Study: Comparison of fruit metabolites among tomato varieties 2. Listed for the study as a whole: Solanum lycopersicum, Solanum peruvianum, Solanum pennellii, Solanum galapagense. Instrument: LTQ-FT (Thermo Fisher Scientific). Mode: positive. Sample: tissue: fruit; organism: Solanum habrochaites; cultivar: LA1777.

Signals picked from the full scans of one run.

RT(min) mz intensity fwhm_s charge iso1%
0.16 1360.766 1.1e4 14 1 90
0.19 267.951 7.2e4 15 - -
0.19 611.278 1.4e4 17 - -
0.19 553.587 1.1e4 8 - -
0.19 224.945 6.8e3 12 - -
0.39 267.952 4.9e4 8 - -
0.42 236.185 2.6e4 12 - -
0.55 810.436 2.9e4 6 - -
0.55 819.920 8.1e3 20 - -
0.65 266.958 6.8e3 22 - -
0.70 378.031 8.6e3 14 - -
0.70 812.926 7.1e3 12 - -
0.73 821.906 7.0e3 24 - -
0.75 267.951 6.4e4 21 - -
0.75 236.185 3.8e4 15 - -
0.75 312.999 1.9e4 11 - -
0.75 1361.768 1.1e4 29 - -
0.78 541.284 6.6e3 15 - -
0.80 558.589 8.1e3 15 3 106
0.90 1125.692 8.8e3 12 - -
0.90 378.030 6.9e3 11 - -
0.93 265.954 7.0e4 28 - -
0.93 810.380 6.2e4 17 - -
0.93 309.005 6.2e4 58 1 10
0.93 810.936 3.7e4 6 - -
0.93 553.598 3.4e4 15 - -
0.93 415.449 1.2e4 12 - -
0.93 810.345 1.0e4 25 - -
0.93 811.453 8.1e3 20 - -
0.93 540.603 7.1e3 9 - -
0.96 553.253 8.4e3 21 - -
0.96 376.035 8.1e3 35 - -
0.96 1123.641 6.9e3 29 - -
0.98 1217.510 7.0e3 18 - -
1.03 1115.073 1.2e4 15 2 67
1.03 812.927 7.9e3 18 - -
1.03 378.031 7.4e3 34 - -
1.06 415.199 1.4e4 52 - -
1.08 553.932 1.6e4 28 - -
1.08 1361.764 9.6e3 15 - -
1.16 1101.716 4.9e4 29 - -
1.16 1102.690 8.2e3 12 - -
1.21 834.412 1.5e4 22 - -
1.21 1115.058 9.5e3 20 - -
1.24 829.402 2.0e4 12 - -
1.26 1101.687 8.4e3 12 - -
1.34 1123.695 2.5e4 37 - -
1.34 553.935 1.1e4 19 - -
1.42 625.283 7.8e3 29 - -
1.44 810.380 3.8e4 15 1 41
1.44 1114.548 9.4e3 9 - -
1.47 265.955 5.3e4 9 - -
1.47 818.422 5.2e4 29 2 83
1.47 380.035 1.2e4 23 - -
1.47 610.263 1.2e4 17 - -
1.49 1124.701 1.7e4 29 - -
1.49 1118.744 9.3e3 32 - -
1.52 625.278 1.1e4 38 - -
1.55 1361.290 7.8e3 23 - -
1.57 236.185 4.3e4 37 - -
1.57 812.426 3.9e4 100 - -
1.57 312.999 2.2e4 35 - -
1.57 269.949 2.0e4 22 - -
1.57 313.992 1.5e4 17 - -
1.57 810.952 1.4e4 43 - -
1.57 541.284 1.1e4 18 - -
1.57 571.330 9.5e3 17 - -
1.57 579.272 9.2e3 17 - -
1.57 610.245 7.3e3 14 - -
1.57 548.273 7.1e3 20 - -
1.62 311.002 4.9e4 31 - -
1.65 378.036 6.9e4 88 - -
1.65 267.951 6.7e4 23 - -
1.65 376.040 6.0e4 68 - -
1.65 553.267 3.1e4 37 - -
1.65 380.033 1.9e4 62 - -
1.65 376.035 8.2e3 20 - -
1.67 415.450 1.7e4 20 - -
1.67 1102.665 6.8e3 25 - -
1.75 610.297 1.8e4 11 - -
1.80 236.184 3.7e4 14 - -
1.80 810.847 1.0e4 12 - -
1.83 313.993 1.3e4 45 - -
1.83 1125.691 7.6e3 14 - -
1.93 236.184 3.7e4 9 - -
1.93 269.948 1.8e4 23 - -
1.96 1217.565 3.2e4 77 - -
1.96 1114.556 1.5e4 8 2 125
1.96 312.998 1.5e4 9 - -
1.96 1360.767 1.1e4 17 2 200
1.96 810.846 6.6e3 12 - -
1.98 236.184 4.0e4 14 - -
2.01 1495.780 6.8e3 20 - -
2.03 1115.564 1.1e4 22 - -
2.06 377.042 8.7e3 91 - -
2.08 1218.582 1.4e4 23 - -
2.11 265.955 5.2e4 12 - -
2.11 553.936 1.0e4 12 - -
2.24 1361.767 1.3e4 11 - -
2.24 313.992 1.0e4 22 - -
